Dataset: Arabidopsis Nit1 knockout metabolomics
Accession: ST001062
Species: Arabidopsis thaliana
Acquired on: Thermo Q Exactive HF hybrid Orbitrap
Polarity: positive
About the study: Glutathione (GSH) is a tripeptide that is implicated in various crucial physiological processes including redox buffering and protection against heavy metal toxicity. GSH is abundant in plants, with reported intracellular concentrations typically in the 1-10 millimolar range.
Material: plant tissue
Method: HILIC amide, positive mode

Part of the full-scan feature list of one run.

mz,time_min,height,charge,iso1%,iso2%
214.0802,14.14,8.6e5,-,-,-
61.0400,14.14,1.0e6,-,-,-
118.0864,14.14,6.1e5,-,-,-
60.0447,14.14,6.1e5,1,3,-
101.0792,14.14,5.5e5,-,-,-
92.0370,14.15,8.8e5,-,-,-
118.0653,14.16,2.2e6,-,-,-
92.0370,14.16,1.1e6,1,8,-
73.0649,14.17,8.8e5,-,-,-
116.0708,14.17,6.3e5,-,-,-
118.0864,14.18,6.7e5,-,-,-
83.0605,14.18,7.9e5,-,-,-
163.1330,14.20,2.5e6,-,-,-
118.0652,14.20,2.2e6,-,-,-
84.0445,14.21,6.1e5,-,-,-
88.0758,14.22,4.3e6,-,-,-
102.1279,14.22,6.8e5,-,-,-
73.0649,14.23,7.5e5,-,-,-
118.0864,14.23,5.9e5,-,-,-
74.0965,14.23,1.8e6,-,-,-
61.0399,14.24,1.2e6,-,-,-
74.0965,14.25,1.7e6,-,-,-
84.0445,14.28,6.2e5,-,-,-
118.0652,14.29,2.1e6,-,-,-
61.0399,14.29,1.0e6,-,-,-
101.0792,14.30,5.8e5,-,-,-
74.0965,14.31,1.8e6,-,-,-
77.0389,14.33,6.0e5,-,-,-
102.1278,14.34,6.2e5,-,-,-
116.0707,14.34,6.2e5,-,-,-
84.0445,14.34,5.8e5,-,-,-
92.0370,14.36,8.8e5,-,-,-
118.0652,14.37,2.1e6,-,-,-
61.0399,14.38,8.9e5,-,-,-
163.1330,14.39,2.5e6,-,-,-
214.1020,14.39,6.5e5,-,-,-
101.0792,14.39,5.9e5,1,4,-
92.0370,14.40,1.0e6,-,-,-
102.1279,14.40,6.3e5,-,-,-
74.0965,14.40,1.8e6,-,-,-
139.9148,14.40,6.0e5,-,-,-
118.0654,14.41,1.7e6,-,-,-
88.0758,14.42,4.2e6,-,-,-
92.0370,14.42,1.2e6,1,7,-
61.0399,14.45,9.5e5,-,-,-
74.0965,14.46,1.6e6,-,-,-
88.0758,14.48,4.2e6,-,-,-
61.0399,14.48,8.7e5,-,-,-
118.0652,14.50,1.8e6,-,-,-
74.0965,14.50,1.5e6,-,-,-
144.9823,14.50,9.8e5,1,6,-
88.0758,14.51,4.4e6,-,-,-
61.0399,14.53,8.0e5,-,-,-
118.0652,14.53,1.9e6,-,-,-
74.0965,14.55,1.3e6,-,-,-
88.0758,14.55,4.1e6,-,-,-
61.0399,14.55,8.6e5,-,-,-
74.0965,14.56,1.3e6,-,-,-
92.0370,14.57,8.3e5,-,-,-
118.0653,14.58,1.9e6,-,-,-
163.1330,14.59,2.3e6,-,-,-
74.0965,14.61,1.3e6,-,-,-
88.0758,14.62,4.0e6,-,-,-
84.0445,14.63,5.6e5,-,-,-
101.0792,14.63,5.7e5,-,-,-
61.0399,14.64,9.1e5,-,-,-
118.0653,14.66,1.8e6,-,-,-
61.0399,14.69,8.7e5,-,-,-
88.0758,14.73,4.0e6,-,-,-
118.0652,14.73,2.1e6,-,-,-
114.0915,14.74,5.6e5,-,-,-
61.0399,14.75,8.8e5,-,-,-
92.0370,14.77,1.1e6,-,-,-
116.0707,14.77,7.5e5,-,-,-
74.0965,14.78,1.1e6,-,-,-
114.0915,14.78,5.5e5,-,-,-
74.0965,14.80,1.1e6,-,-,-
114.0915,14.81,5.6e5,-,-,-
88.0758,14.82,4.0e6,-,-,-
118.0654,14.83,1.6e6,-,-,-
130.0500,14.86,1.7e6,-,-,-
144.9823,14.87,1.1e6,-,-,-
88.0758,14.88,3.9e6,-,-,-
92.0370,14.88,1.2e6,1,6,-
74.0965,14.91,9.2e5,-,-,-
130.0500,14.95,1.6e6,-,-,-
61.0399,14.95,9.5e5,-,-,-
